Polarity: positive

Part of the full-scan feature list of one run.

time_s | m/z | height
100 | 165.056 | 1.9e2
108 | 141.960 | 6.4e1
109 | 322.087 | 1.4e2
109 | 330.067 | 9.9e1
110 | 332.137 | 8.6e1
110 | 158.963 | 5.8e1
110 | 113.035 | 2.6e2
110 | 542.053 | 8.3e1
112 | 613.167 | 6.9e1
112 | 147.045 | 4.8e1
113 | 182.080 | 4.9e2
113 | 165.054 | 3.0e2
113 | 136.076 | 1.6e2
113 | 613.154 | 9.4e1
113 | 289.976 | 8.2e1
113 | 166.063 | 5.1e1
113 | 307.082 | 1.8e2
113 | 346.056 | 1.4e2
113 | 408.003 | 1.1e2
114 | 101.024 | 1.2e2
117 | 348.073 | 4.2e2
118 | 132.101 | 2.2e2
118 | 158.964 | 6.3e1
119 | 269.109 | 5.9e2
119 | 136.061 | 4.4e2
123 | 132.101 | 4.0e2
123 | 152.058 | 1.4e2
126 | 158.966 | 7.0e1
126 | 141.961 | 5.7e1
127 | 334.169 | 5.0e1
131 | 128.953 | 4.6e1
133 | 130.969 | 4.4e1
136 | 160.077 | 5.9e1
144 | 128.953 | 4.5e1
152 | 141.960 | 4.6e1
153 | 166.084 | 5.2e2
153 | 120.079 | 4.1e2
153 | 167.091 | 9.0e1
157 | 113.964 | 4.3e1
158 | 130.967 | 5.0e1
164 | 219.136 | 1.1e2
164 | 113.966 | 5.6e1
167 | 141.962 | 4.3e1
172 | 203.144 | 5.6e1
176 | 474.178 | 2.6e2
180 | 158.963 | 9.9e1
183 | 130.969 | 5.4e1
184 | 501.127 | 7.7e1
189 | 448.194 | 2.7e2
192 | 188.071 | 3.7e2
196 | 561.245 | 1.0e2
198 | 359.230 | 5.4e1
201 | 231.172 | 1.1e2
204 | 128.955 | 5.0e1
211 | 611.162 | 6.3e1
211 | 141.960 | 4.3e1
213 | 113.965 | 5.5e1
216 | 581.146 | 4.4e3
216 | 580.145 | 1.1e2
216 | 613.140 | 1.0e2
216 | 436.177 | 8.1e1
216 | 579.130 | 6.3e1
216 | 1163.311 | 4.5e1
218 | 438.193 | 1.1e2
219 | 177.053 | 6.3e1
223 | 158.963 | 1.1e2
224 | 113.965 | 5.1e1
225 | 128.953 | 4.3e1
227 | 595.165 | 1.2e2
228 | 580.150 | 1.1e2
228 | 680.077 | 7.6e1
228 | 584.165 | 1.1e2
228 | 1215.214 | 5.9e1
228 | 1214.215 | 4.4e1
230 | 727.206 | 5.4e1
231 | 563.136 | 7.2e1
231 | 408.168 | 4.8e1
231 | 581.144 | 4.7e3
231 | 582.155 | 1.7e3
231 | 580.141 | 1.0e2
231 | 634.061 | 7.8e1
231 | 1214.197 | 6.4e1
231 | 607.603 | 5.2e1
231 | 603.125 | 4.3e1
232 | 613.141 | 1.4e2
232 | 1161.287 | 1.3e2
232 | 1145.305 | 9.1e1
233 | 565.147 | 4.8e3
233 | 566.159 | 1.8e3
233 | 547.146 | 1.2e2
234 | 233.088 | 7.1e1
235 | 612.166 | 3.1e3
235 | 610.151 | 2.0e2
235 | 449.107 | 2.0e2
235 | 665.076 | 1.8e2
235 | 643.154 | 1.7e2
235 | 1274.228 | 1.0e2
235 | 627.162 | 5.0e1
236 | 664.073 | 1.8e2
237 | 757.226 | 4.9e1
239 | 337.060 | 5.0e1
240 | 595.166 | 2.6e2
241 | 113.966 | 5.1e1
242 | 652.813 | 4.6e1
242 | 130.972 | 4.6e1
244 | 565.151 | 3.4e3
244 | 245.190 | 9.6e1
245 | 339.067 | 1.3e3
245 | 727.210 | 1.1e2
245 | 340.076 | 3.2e2
245 | 437.992 | 7.3e1
246 | 434.012 | 4.7e1
247 | 448.102 | 1.3e2
247 | 449.101 | 2.5e3
247 | 450.110 | 8.0e2
249 | 773.194 | 1.1e3
249 | 587.142 | 6.4e1
249 | 330.553 | 4.3e1
250 | 565.144 | 5.2e3
250 | 566.157 | 2.2e3
250 | 547.143 | 1.7e2
250 | 1129.311 | 9.6e1
250 | 1183.231 | 7.0e1
250 | 618.068 | 7.0e1
250 | 619.074 | 6.0e1
250 | 665.066 | 4.3e1
251 | 181.052 | 5.8e1
253 | 113.968 | 5.1e1
254 | 611.169 | 4.6e1
256 | 236.182 | 3.2e2
257 | 596.171 | 3.4e3
257 | 648.079 | 2.5e2
257 | 596.902 | 9.9e1
257 | 617.148 | 7.6e1
257 | 650.081 | 5.2e1
257 | 1245.246 | 4.4e1
257 | 433.112 | 2.5e2
257 | 649.088 | 1.8e2
257 | 1242.239 | 1.5e2
257 | 434.121 | 5.4e1
260 | 480.224 | 2.8e2
261 | 579.171 | 2.1e2
262 | 130.968 | 5.9e1
263 | 757.196 | 1.8e3
263 | 565.156 | 1.8e2
263 | 179.070 | 7.6e1
264 | 647.156 | 5.8e1
265 | 787.209 | 4.5e3
265 | 626.182 | 3.2e3
265 | 679.099 | 1.4e2
265 | 629.204 | 7.6e1
265 | 1303.271 | 6.8e1
265 | 1412.382 | 5.9e1
265 | 840.114 | 4.6e1
265 | 482.239 | 2.0e2
265 | 678.092 | 1.6e2
265 | 1302.242 | 7.6e1
265 | 819.198 | 6.5e1
267 | 480.226 | 2.6e2
268 | 579.172 | 1.3e2
271 | 653.129 | 4.4e1
271 | 683.145 | 5.0e2
272 | 113.966 | 6.0e1
272 | 596.174 | 7.3e1
272 | 130.966 | 4.7e1
273 | 433.113 | 4.9e2
274 | 757.198 | 1.3e3
275 | 790.212 | 5.1e1
275 | 787.208 | 1.0e3
275 | 579.176 | 1.5e2
276 | 141.961 | 4.5e1
277 | 347.169 | 6.0e1
278 | 128.954 | 4.9e1
278 | 339.073 | 1.0e2
279 | 669.164 | 9.1e1
279 | 593.159 | 7.6e1
281 | 147.046 | 5.8e1
282 | 128.952 | 4.8e1
283 | 463.123 | 6.1e2
284 | 449.107 | 9.2e2
285 | 339.081 | 5.6e1
286 | 479.123 | 2.2e2
290 | 801.223 | 7.2e3
290 | 854.141 | 8.7e1
291 | 855.139 | 1.0e2
291 | 741.202 | 1.4e3
292 | 771.210 | 7.5e3
292 | 177.055 | 5.1e1
293 | 825.134 | 1.3e2
293 | 793.194 | 6.5e1
293 | 1595.334 | 5.4e1
293 | 797.666 | 5.2e1
294 | 655.193 | 1.6e2
296 | 186.958 | 4.3e1
297 | 579.170 | 9.6e1
298 | 182.192 | 7.5e1
302 | 639.193 | 7.7e2
303 | 141.963 | 4.3e1
303 | 609.183 | 2.0e2
305 | 577.158 | 3.4e2
